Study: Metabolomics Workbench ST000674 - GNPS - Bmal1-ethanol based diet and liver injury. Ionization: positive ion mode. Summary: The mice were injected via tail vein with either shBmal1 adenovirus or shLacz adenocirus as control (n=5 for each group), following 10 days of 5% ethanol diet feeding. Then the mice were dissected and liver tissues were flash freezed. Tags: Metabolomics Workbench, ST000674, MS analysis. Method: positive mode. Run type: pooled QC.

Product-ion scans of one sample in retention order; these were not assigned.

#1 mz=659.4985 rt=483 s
• 103.0442 [1]
• 311.0334 [2]
• 474.2652 [1]
• 642.4900 [3]
• 659.4938 [100]

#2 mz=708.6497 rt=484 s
• 88.0771 [3]
• 88.1133 [36]
• 89.1170 [2]
• 184.0732 [6]
• 185.0760 [2]
• 186.0787 [1]
• 336.1800 [2]
• 339.2899 [2]
• 369.3510 [3]
• 439.1964 [1]
• 495.2626 [11]
• 551.3207 [1]
• 551.3314 [5]
• 593.5488 [2]
• 607.3819 [3]
• 607.4048 [8]
• 648.4410 [6]
• 650.6547 [3]
• 655.6343 [2]
• 663.4510 [20]
• 672.6311 [2]
• 673.5923 [1]
• 691.4617 [2]
• 691.4813 [2]
• 691.5146 [4]
• 691.5757 [4]
• 691.6149 [2]
• 708.6467 [100]

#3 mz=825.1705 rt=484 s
• 125.0016 [3]
• 184.0739 [100]
• 185.0766 [5]
• 612.6082 [3]
• 630.6102 [2]
• 652.5966 [16]
• 653.6046 [12]
• 766.5284 [2]
• 766.5604 [5]
• 776.5928 [23]
• 777.5948 [18]
• 777.6374 [2]
• 807.6826 [3]
• 809.6490 [3]
• 810.6584 [3]
• 811.6721 [2]
• 813.6824 [99]
• 814.6840 [92]
• 815.7040 [5]
• 819.6583 [6]

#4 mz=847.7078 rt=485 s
• 184.0730 [16]
• 185.0759 [2]
• 642.5971 [1]
• 664.5705 [2]
• 664.5961 [2]
• 668.6589 [2]
• 760.5844 [8]
• 787.5807 [1]
• 787.6635 [1]
• 788.5730 [22]
• 788.6732 [6]
• 789.6409 [100]
• 830.7089 [2]

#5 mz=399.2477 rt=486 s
• 57.0714 [6]
• 59.0645 [9]
• 83.0855 [7]
• 101.0995 [10]
• 125.0015 [5]
• 173.0913 [4]
• 199.0693 [50]
• 256.9644 [21]
• 299.1613 [100]
• 338.9659 [86]
• 381.3152 [41]

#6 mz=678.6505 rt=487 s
• 59.0639 [13]
• 97.1069 [1]
• 135.1163 [1]
• 260.2490 [1]
• 262.2519 [1]
• 263.2265 [2]
• 369.3451 [7]
• 370.3434 [4]
• 379.2846 [25]
• 381.2997 [30]
• 383.3156 [14]
• 397.3112 [4]
• 398.3176 [4]
• 405.2872 [1]
• 407.3174 [5]
• 433.3307 [2]
• 435.3471 [2]
• 461.3601 [8]
• 517.4226 [6]
• 545.4534 [9]
• 573.4913 [7]
• 580.5408 [16]
• 601.5037 [3]
• 601.5305 [9]
• 602.5774 [4]
• 618.1830 [1]
• 618.2068 [2]
• 643.5090 [2]
• 643.5466 [1]
• 660.6082 [1]
• 661.5349 [10]
• 661.5565 [4]
• 661.6036 [1]
• 661.6425 [1]
• 678.6465 [100]

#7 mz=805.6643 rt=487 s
• 59.0639 [2]
• 184.0732 [14]
• 185.0775 [1]
• 186.0742 [1]
• 386.2680 [1]
• 414.2791 [1]
• 468.4018 [1]
• 506.3939 [1]
• 575.5004 [1]
• 575.5214 [1]
• 600.5033 [1]
• 622.4911 [7]
• 664.5665 [1]
• 745.4836 [1]
• 745.5259 [1]
• 746.4833 [6]
• 746.5405 [1]
• 746.5893 [1]
• 747.5802 [1]
• 747.6119 [5]
• 750.5800 [3]
• 752.6221 [1]
• 770.6095 [1]
• 770.6507 [3]
• 774.6191 [2]
• 774.6404 [1]
• 775.6536 [2]
• 776.5764 [3]
• 787.6739 [3]
• 796.6279 [2]
• 797.6143 [3]
• 799.6483 [1]
• 800.6624 [2]
• 801.6796 [4]
• 803.0084 [1]
• 805.6596 [100]

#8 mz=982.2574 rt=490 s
• 223.0645 [1]
• 266.9969 [2]
• 281.0511 [5]
• 297.0847 [2]
• 299.0634 [1]
• 341.0191 [5]
• 355.0700 [17]
• 371.1013 [19]
• 415.0349 [1]
• 429.0891 [10]
• 445.1194 [13]
• 503.1119 [2]
• 519.1423 [3]
• 595.1409 [1]
• 850.6652 [1]
• 982.2566 [100]

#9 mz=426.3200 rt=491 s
• 86.0989 [1]
• 136.9326 [1]
• 162.9482 [15]
• 180.9565 [1]
• 222.0196 [7]
• 262.2528 [5]
• 264.2708 [7]
• 288.9262 [1]
• 295.2061 [1]
• 391.2696 [2]
• 406.3413 [2]
• 409.3506 [3]
• 417.2903 [2]
• 417.3161 [12]
• 417.3383 [4]
• 426.3199 [100]

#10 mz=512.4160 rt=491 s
• 89.0629 [6]
• 133.0876 [12]
• 177.1108 [5]
• 239.1519 [2]
• 327.2004 [44]
• 482.3193 [1]
• 495.3875 [18]
• 512.4134 [100]

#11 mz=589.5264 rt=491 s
• 59.0630 [19]
• 147.1195 [3]
• 260.2437 [3]
• 369.3522 [35]
• 370.3525 [50]
• 370.3813 [1]
• 572.4794 [7]
• 589.5215 [100]

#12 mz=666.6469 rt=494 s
• 59.0640 [6]
• 95.0898 [1]
• 264.2700 [1]
• 282.2824 [2]
• 300.2931 [1]
• 318.3013 [1]
• 337.2748 [6]
• 339.2872 [2]
• 340.2907 [1]
• 341.3091 [1]
• 367.3182 [1]
• 369.2991 [1]
• 369.3383 [8]
• 429.3820 [1]
• 430.3769 [1]
• 435.3597 [1]
• 447.3885 [1]
• 448.3944 [1]
• 561.4852 [1]
• 590.5795 [2]
• 629.5303 [1]
• 630.6125 [2]
• 631.5639 [54]
• 648.6296 [18]
• 649.5714 [4]
• 666.6433 [100]

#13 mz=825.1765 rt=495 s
• 184.0735 [100]
• 185.0762 [6]
• 640.6115 [3]
• 641.6033 [31]
• 642.6047 [7]
• 652.6019 [7]
• 653.6023 [9]
• 764.5831 [4]
• 765.5966 [41]
• 766.5810 [9]
• 766.6038 [7]
• 776.5859 [17]
• 777.5908 [15]
• 778.6076 [3]
• 795.6420 [4]
• 812.6293 [3]
• 813.6843 [52]
• 814.6857 [57]
• 819.6202 [3]
• 823.0126 [3]
• 823.6380 [4]
• 823.6638 [5]

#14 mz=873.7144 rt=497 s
• 59.0629 [3]
• 184.0727 [14]
• 185.0763 [2]
• 575.4971 [2]
• 576.5165 [2]
• 578.5240 [2]
• 600.4949 [2]
• 668.6127 [3]
• 690.5850 [10]
• 786.5987 [36]
• 813.5774 [5]
• 814.5788 [46]
• 814.6810 [4]
• 815.6204 [5]
• 815.6893 [70]
• 838.6700 [2]
• 856.6883 [2]
• 873.7274 [100]

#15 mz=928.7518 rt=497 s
• 184.0731 [1]
• 275.1951 [1]
• 277.2209 [1]
• 487.3394 [1]
• 489.3485 [2]
• 491.3680 [3]
• 521.4376 [1]
• 529.3962 [1]
• 531.4028 [2]
• 551.5060 [1]
• 575.5033 [3]
• 577.5233 [3]
• 599.5019 [9]
• 601.5170 [5]
• 611.4664 [7]
• 613.4810 [13]
• 615.4951 [4]
• 629.4781 [1]
• 631.4842 [2]
• 637.4820 [2]
• 697.5667 [1]
• 769.5944 [6]
• 771.6151 [2]
• 781.6364 [1]
• 786.6073 [1]
• 793.6340 [2]
• 811.6277 [1]
• 811.6490 [1]
• 813.6257 [1]
• 868.6102 [1]
• 875.7070 [10]
• 875.7463 [1]
• 893.7213 [26]
• 911.7166 [1]
• 925.7996 [1]
• 928.7505 [100]

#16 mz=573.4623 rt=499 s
• 59.0646 [100]
• 59.0751 [20]
• 462.0264 [11]

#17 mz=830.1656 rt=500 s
• 184.0733 [29]
• 185.0759 [8]
• 186.0775 [4]
• 567.4474 [3]
• 640.6082 [12]
• 641.6036 [8]
• 647.4923 [4]
• 650.6350 [3]
• 652.5996 [17]
• 653.5673 [2]
• 668.6267 [2]
• 668.6545 [4]
• 764.5929 [22]
• 765.5910 [25]
• 771.6113 [3]
• 772.6202 [4]
• 776.5668 [4]
• 776.5933 [21]
• 777.5629 [5]
• 777.5864 [11]
• 777.6216 [2]
• 787.6813 [2]
• 795.6603 [4]
• 809.6027 [2]
• 809.6505 [4]
• 810.6378 [3]
• 811.6762 [2]
• 812.6456 [2]
• 813.6749 [2]
• 822.6019 [2]
• 823.6606 [100]
• 824.6666 [83]
• 825.6656 [9]
• 826.6422 [9]
• 827.1353 [2]
• 830.1600 [65]

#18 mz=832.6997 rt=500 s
• 132.1369 [1]
• 184.0730 [19]
• 185.0775 [3]
• 259.2044 [5]
• 315.2344 [1]
• 385.2711 [5]
• 448.3540 [4]
• 495.4208 [1]
• 515.4059 [5]
• 517.4257 [2]
• 519.4399 [6]
• 521.4573 [13]
• 543.4305 [2]
• 569.4543 [5]
• 571.4729 [2]
• 597.4879 [9]
• 599.5084 [2]
• 627.5495 [1]
• 649.5148 [13]
• 652.6685 [1]
• 670.6506 [4]
• 691.6016 [2]
• 759.5666 [1]
• 773.5130 [15]
• 774.6371 [21]
• 779.6412 [3]
• 779.6724 [2]
• 797.6626 [100]
• 814.6835 [4]
• 815.6692 [3]
• 823.6683 [2]
• 824.6678 [1]
• 827.6860 [1]

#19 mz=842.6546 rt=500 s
• 184.0728 [13]
• 185.0780 [1]
• 278.2834 [1]
• 543.3998 [1]
• 545.4082 [1]
• 545.4241 [1]
• 601.5165 [1]
• 644.6328 [2]
• 662.6432 [2]
• 782.5678 [1]
• 782.6156 [1]
• 783.5813 [1]
• 784.5800 [14]
• 786.5801 [1]
• 824.6957 [5]
• 825.6550 [2]
• 835.6826 [1]
• 842.6613 [100]

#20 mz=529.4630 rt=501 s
• 147.0420 [13]
• 165.0576 [26]
• 203.1090 [11]
• 221.1157 [50]
• 259.1700 [37]
• 277.1694 [3]
• 469.3099 [18]
• 473.3966 [26]
• 529.4625 [100]

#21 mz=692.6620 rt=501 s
• 59.0623 [12]
• 88.1132 [1]
• 184.0752 [3]
• 262.2556 [4]
• 280.2668 [2]
• 289.1819 [3]
• 307.1857 [9]
• 369.3513 [23]
• 390.2975 [1]
• 395.3004 [1]
• 449.3637 [2]
• 577.4963 [3]
• 577.5166 [1]
• 616.5961 [13]
• 657.5748 [7]
• 674.6320 [4]
• 675.4498 [2]
• 675.5333 [21]
• 675.5784 [7]
• 675.6002 [4]
• 692.6627 [100]

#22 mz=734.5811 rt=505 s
• 147.1194 [4]
• 161.1318 [8]
• 184.0728 [100]
• 185.0849 [3]
• 243.2118 [3]
• 356.9708 [6]
• 356.9815 [4]
• 369.3518 [89]
• 593.5842 [5]
• 604.5782 [7]
• 609.2501 [29]
• 616.1766 [35]
• 639.2842 [4]
• 639.3002 [5]
• 645.5460 [4]
• 645.5624 [14]

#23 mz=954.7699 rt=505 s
• 88.1161 [1]
• 184.0753 [1]
• 307.2061 [1]
• 337.2701 [1]
• 489.3615 [1]
• 491.3774 [1]
• 575.4925 [2]
• 575.5198 [2]
• 576.5053 [1]
• 577.5180 [18]
• 601.5217 [6]
• 603.5299 [5]
• 613.4706 [2]
• 615.5054 [3]
• 625.5135 [2]
• 627.5231 [1]
• 627.5367 [1]
• 637.4845 [4]
• 637.5131 [1]
• 639.4914 [3]
• 663.4879 [4]
• 663.5145 [1]
• 665.5189 [1]
• 767.6269 [3]
• 771.6115 [2]
• 779.6252 [2]
• 780.5645 [1]
• 795.5991 [4]
• 821.6668 [1]
• 823.6519 [1]
• 867.6848 [2]
• 901.7295 [18]
• 919.7359 [21]
• 936.7681 [4]
• 936.8378 [2]
• 954.7677 [100]

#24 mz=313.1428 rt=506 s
• 59.0591 [1]
• 91.0553 [69]
• 149.0226 [100]
• 205.0797 [6]
• 205.0907 [26]
• 239.0676 [6]
• 313.1422 [51]

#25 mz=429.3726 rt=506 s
• 57.0780 [1]
• 71.0875 [1]
• 81.0731 [1]
• 88.1153 [1]
• 109.1011 [1]
• 121.0998 [1]
• 131.0880 [1]
• 135.0856 [1]
• 137.1004 [1]
• 145.1037 [1]
• 149.0952 [4]
• 163.1138 [8]
• 165.0903 [23]
• 173.1336 [2]
• 175.1098 [2]
• 177.0909 [4]
• 191.1059 [2]
• 201.1274 [2]
• 203.1070 [1]
• 205.1248 [3]
• 205.1550 [1]
• 215.1446 [2]
• 219.1370 [2]
• 233.1576 [2]
• 247.1650 [1]
• 275.2015 [1]
• 289.2132 [1]
• 317.2488 [1]
• 331.2544 [1]
• 345.2804 [1]
• 373.3004 [4]
• 383.3175 [2]
• 399.2642 [1]
• 401.3326 [1]
• 411.3687 [2]
• 429.3708 [100]

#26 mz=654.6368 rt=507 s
• 252.2632 [1]
• 264.2664 [2]
• 265.2496 [1]
• 282.2711 [1]
• 282.2827 [1]
• 300.2880 [3]
• 355.2840 [4]
• 355.3148 [1]
• 381.3025 [7]
• 383.3146 [4]
• 409.3435 [1]
• 437.3591 [2]
• 495.4392 [3]
• 521.4475 [1]
• 521.4641 [1]
• 549.4744 [2]
• 549.5003 [3]
• 577.5139 [1]
• 606.6010 [1]
• 618.6243 [2]
• 619.5657 [7]
• 636.6240 [23]
• 654.6335 [100]

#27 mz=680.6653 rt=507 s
• 59.0633 [13]
• 109.1034 [1]
• 175.1516 [1]
• 245.2270 [1]
• 263.2369 [1]
• 264.2645 [1]
• 295.2256 [1]
• 369.3506 [4]
• 379.2818 [1]
• 381.2996 [8]
• 383.3160 [23]
• 407.3151 [20]
• 409.3307 [2]
• 435.3432 [5]
• 437.3624 [1]
• 439.1805 [1]
• 463.3861 [1]
• 491.4141 [1]
• 493.4238 [1]
• 495.2574 [2]
• 519.4388 [2]
• 547.4688 [3]
• 551.3281 [3]
• 565.5179 [1]
• 575.5010 [20]
• 586.6086 [1]
• 603.5291 [2]
• 603.5472 [1]
• 604.6002 [5]
• 607.3611 [1]
• 607.3915 [4]
• 622.6210 [1]
• 645.5538 [1]
• 663.4516 [15]
• 663.5625 [2]
• 680.6607 [100]

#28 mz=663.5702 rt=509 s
• 109.1003 [2]
• 121.1003 [2]
• 135.1153 [3]
• 147.1176 [4]
• 149.1344 [2]
• 161.1312 [4]
• 175.1496 [3]
• 179.1338 [1]
• 189.1621 [2]
• 201.1634 [2]
• 203.1799 [1]
• 215.1726 [1]
• 217.1924 [1]
• 219.2074 [2]
• 229.1914 [2]
• 233.2267 [2]
• 243.2087 [3]
• 257.2292 [3]
• 259.2338 [2]
• 277.2133 [8]
• 295.2259 [18]
• 367.3400 [1]
• 369.3514 [100]
• 370.3513 [1]
• 439.1938 [2]
• 477.4473 [8]
• 495.2614 [4]
• 549.4651 [1]
• 549.4818 [2]
• 551.3210 [6]
• 607.3903 [10]
• 645.5610 [4]
• 663.5643 [91]

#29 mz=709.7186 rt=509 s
• 59.0632 [2]
• 88.1122 [28]
• 236.2364 [3]
• 254.2460 [1]
• 369.3561 [2]
• 551.3299 [2]
• 574.5880 [1]
• 586.5892 [4]
• 604.6059 [15]
• 608.4047 [2]
• 619.5082 [1]
• 622.6097 [11]
• 664.4572 [2]
• 692.5103 [1]
• 692.5611 [2]
• 692.6589 [1]
• 709.7131 [100]

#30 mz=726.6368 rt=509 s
• 161.1319 [1]
• 295.2324 [1]
• 357.1997 [1]
• 369.3508 [10]
• 370.3555 [1]
• 543.4963 [1]
• 644.5860 [1]
• 667.4590 [1]
• 667.4958 [1]
• 708.6449 [1]
• 709.6165 [1]
• 726.6365 [100]

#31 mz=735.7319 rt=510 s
• 59.0629 [3]
• 88.1131 [24]
• 184.0741 [11]
• 185.0844 [1]
• 264.2682 [3]
• 282.2657 [1]
• 282.2827 [3]
• 339.2966 [2]
• 370.3773 [2]
• 604.6003 [3]
• 630.5914 [1]
• 630.6167 [13]
• 648.5968 [1]
• 648.6192 [6]
• 718.5483 [7]
• 735.7349 [100]

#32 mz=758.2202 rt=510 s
• 147.0659 [2]
• 184.0729 [3]
• 207.0317 [1]
• 221.0843 [3]
• 267.0010 [1]
• 281.0506 [19]
• 295.1044 [1]
• 326.9684 [1]
• 341.0176 [7]
• 355.0693 [5]
• 400.9894 [1]
• 415.0351 [6]
• 429.0890 [9]
• 474.9997 [1]
• 503.1066 [13]
• 563.0742 [1]
• 741.1946 [1]
• 758.2184 [100]

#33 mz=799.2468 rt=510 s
• 59.0636 [11]
• 184.0741 [15]
• 369.3513 [1]
• 606.5314 [2]
• 759.5788 [1]
• 760.5750 [4]
• 778.5975 [1]
• 782.5545 [3]
• 784.5873 [1]
• 788.6567 [4]
• 799.2458 [100]

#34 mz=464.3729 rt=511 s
• 74.0987 [100]
• 88.1147 [8]
• 171.1328 [15]
• 209.0320 [13]
• 341.0165 [5]
• 417.3090 [18]
• 434.3509 [12]
• 447.1334 [13]
• 447.3364 [25]

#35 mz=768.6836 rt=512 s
• 88.1143 [20]
• 184.0737 [23]
• 203.1802 [1]
• 310.3084 [11]
• 361.2767 [18]
• 369.3508 [5]
• 388.2886 [2]
• 389.2961 [1]
• 469.3722 [1]
• 495.3999 [1]
• 551.4764 [3]
• 585.5223 [1]
• 627.5336 [19]
• 627.5643 [1]
• 653.5430 [2]
• 709.4969 [6]
• 751.5081 [2]
• 751.6745 [2]
• 768.6753 [100]

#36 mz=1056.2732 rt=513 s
• 223.0643 [1]
• 266.9970 [2]
• 281.0513 [5]
• 297.0812 [1]
• 341.0186 [5]
• 355.0691 [14]
• 371.1012 [18]
• 373.0800 [1]
• 429.0887 [9]
• 445.1200 [11]
• 503.1042 [2]
• 519.1372 [3]
• 1056.2715 [100]

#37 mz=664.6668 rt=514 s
• 59.0635 [11]
• 123.1194 [1]
• 190.1637 [1]
• 266.2864 [2]
• 267.2927 [1]
• 278.2835 [12]
• 279.2863 [20]
• 280.2863 [8]
• 282.2661 [4]
• 287.2767 [1]
• 296.2988 [3]
• 297.3013 [3]
• 298.3041 [3]
• 339.2880 [1]
• 369.3524 [7]
• 370.3587 [6]
• 377.2544 [4]
• 496.2740 [7]
• 552.3394 [8]
• 606.6309 [1]
• 608.3756 [2]
• 628.6161 [7]
• 628.6385 [3]
• 629.4921 [2]
• 629.5345 [35]
• 646.5787 [10]
• 646.6394 [91]
• 646.6830 [2]
• 647.5038 [1]
• 647.5254 [2]
• 647.5643 [11]
• 647.6583 [4]
• 664.6656 [100]

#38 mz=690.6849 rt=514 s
• 59.0645 [18]
• 90.0617 [2]
• 133.0874 [2]
• 184.0727 [8]
• 337.2627 [4]
• 369.3313 [1]
• 393.3360 [2]
• 393.3556 [4]
• 575.5072 [7]
• 654.6400 [1]
• 655.5627 [12]
• 655.5831 [2]
• 655.6171 [2]
• 672.6211 [2]
• 673.5914 [6]
• 690.6889 [100]

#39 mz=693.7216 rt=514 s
• 88.1111 [7]
• 250.2496 [2]
• 262.2527 [25]
• 280.2564 [2]
• 280.2676 [1]
• 337.2722 [3]
• 338.2795 [5]
• 393.3332 [4]
• 395.3596 [3]
• 396.3595 [7]
• 578.5345 [5]
• 579.5469 [1]
• 594.6470 [2]
• 600.6075 [5]
• 612.5966 [9]
• 612.6178 [1]
• 630.6131 [100]
• 631.6115 [2]
• 634.6337 [2]
• 648.6252 [49]
• 658.5866 [31]
• 676.5809 [12]
• 676.6279 [4]
• 693.7162 [35]

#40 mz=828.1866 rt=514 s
• 184.0731 [100]
• 185.0742 [11]
• 186.0771 [7]
• 264.2671 [5]
• 600.6013 [5]
• 603.5340 [4]
• 614.6147 [6]
• 632.6308 [11]
• 647.6439 [4]
• 654.6143 [4]
• 655.6284 [11]
• 656.5993 [5]
• 656.6413 [4]
• 769.4854 [6]
• 778.5994 [14]
• 779.6054 [10]
• 779.6299 [7]
• 780.5687 [8]
• 780.6170 [12]
• 780.6500 [5]
• 781.6269 [4]
• 798.6386 [15]
• 809.6854 [23]
• 809.7163 [3]
• 809.7351 [3]
• 810.7003 [2]
• 811.6406 [9]
• 815.6892 [16]
• 816.7018 [82]
• 817.6746 [7]
• 817.7072 [55]
• 818.6384 [3]
• 818.7071 [24]
• 818.7455 [2]
• 820.7336 [4]
• 825.4957 [8]
